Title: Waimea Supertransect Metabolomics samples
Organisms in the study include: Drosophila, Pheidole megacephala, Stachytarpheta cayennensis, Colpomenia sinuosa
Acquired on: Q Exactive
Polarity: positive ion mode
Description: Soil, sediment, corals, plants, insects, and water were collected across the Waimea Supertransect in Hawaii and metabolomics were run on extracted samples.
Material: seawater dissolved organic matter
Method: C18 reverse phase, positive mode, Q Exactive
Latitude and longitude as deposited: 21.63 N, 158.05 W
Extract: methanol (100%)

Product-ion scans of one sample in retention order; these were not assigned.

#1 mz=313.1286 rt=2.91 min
Dominant (above 50% of base peak):
137.060	147.081	161.096	163.076	165.055	175.076	179.071	189.055	189.091	203.107	207.066	207.102	213.066	217.086	231.102	235.097	249.113	259.097	277.108	295.118
Intermediate (15-50%):
175.112	221.082

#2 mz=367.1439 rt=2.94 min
Dominant (above 50% of base peak):
367.141
Intermediate (15-50%):
125.060	152.071	173.097	261.115	285.114	303.089	303.125	317.114	321.100	331.087	331.123	335.125	335.162	349.097	349.136	349.181
Minor (below 15%):
139.040	163.076	271.100	317.150	350.127

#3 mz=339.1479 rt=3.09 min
Dominant (above 50% of base peak):
138.056	147.044	151.075	187.112	189.091	219.063	229.086	247.098	257.117	261.114	303.125	307.091	307.129	321.100	321.137
Intermediate (15-50%):
201.091	215.107	233.118	261.078	275.129	293.105	303.089

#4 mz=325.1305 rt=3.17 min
Dominant (above 50% of base peak):
261.113	307.120	325.127
Intermediate (15-50%):
145.101	159.081	173.096	175.075	177.091	191.070	201.091	205.086	215.107	219.100	229.086	233.080	233.116	243.102	247.095	265.105	279.125	289.108	293.114

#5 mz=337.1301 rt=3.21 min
Dominant (above 50% of base peak):
337.127
Intermediate (15-50%):
159.081	231.101	273.114	277.110	295.131	305.112	319.122
Minor (below 15%):
173.097	185.096	189.091	213.091	217.087	245.119	249.123	259.098	277.073	291.124	301.110	305.187	319.086	319.160

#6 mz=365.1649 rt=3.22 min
Dominant (above 50% of base peak):
211.076	229.086	305.113	333.108	347.113	365.162
Intermediate (15-50%):
185.096	189.053	191.071	227.108	245.119	269.119	283.133	287.099	287.130	301.110	301.146	315.097	319.124	329.141	333.145	347.151

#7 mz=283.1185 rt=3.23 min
Dominant (above 50% of base peak):
95.050	120.081	163.075	177.091	205.086	219.102	220.097	265.108	283.117
Intermediate (15-50%):
119.086	133.101	149.096	161.096	173.096	191.070	195.102	205.122	219.138	237.110	247.097	247.133	265.144

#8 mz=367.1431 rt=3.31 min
Dominant (above 50% of base peak):
173.096	215.107	289.110	303.125	331.119	335.124	349.129
Intermediate (15-50%):
109.065	137.060	175.076	201.092	203.071	229.086	231.103	243.102	257.116	261.113	275.129	303.093	317.110	321.136	331.155

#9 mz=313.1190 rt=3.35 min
Dominant (above 50% of base peak):
313.116
Intermediate (15-50%):
117.055	133.102	161.096	175.076	189.092	193.086	203.071	203.107	207.102	217.086	235.097	249.111	277.106	295.117
Minor (below 15%):
109.065	123.081	135.081	163.076	217.122	249.149	263.091

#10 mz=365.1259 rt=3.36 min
Dominant (above 50% of base peak):
347.152	365.122
Intermediate (15-50%):
173.096	185.097	189.092	199.112	227.106	231.100	241.123	259.094	283.133	287.097	287.129	301.109	301.144	305.105	305.141	319.119	329.139	333.102	333.144	347.114

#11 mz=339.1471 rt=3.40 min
Dominant (above 50% of base peak):
215.107	321.136	339.145
Intermediate (15-50%):
145.101	159.081	173.096	187.076	187.112	189.091	201.091	219.067	219.101	229.086	233.081	233.117	243.101	257.118	261.076	261.113	275.129	279.088	303.124

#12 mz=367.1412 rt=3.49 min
Dominant (above 50% of base peak):
349.131	367.139
Intermediate (15-50%):
137.060	142.050	161.096	173.096	189.091	191.070	201.091	215.107	229.122	243.102	257.118	271.098	275.129	289.109	303.124	303.160	321.134	331.156	335.120	349.170
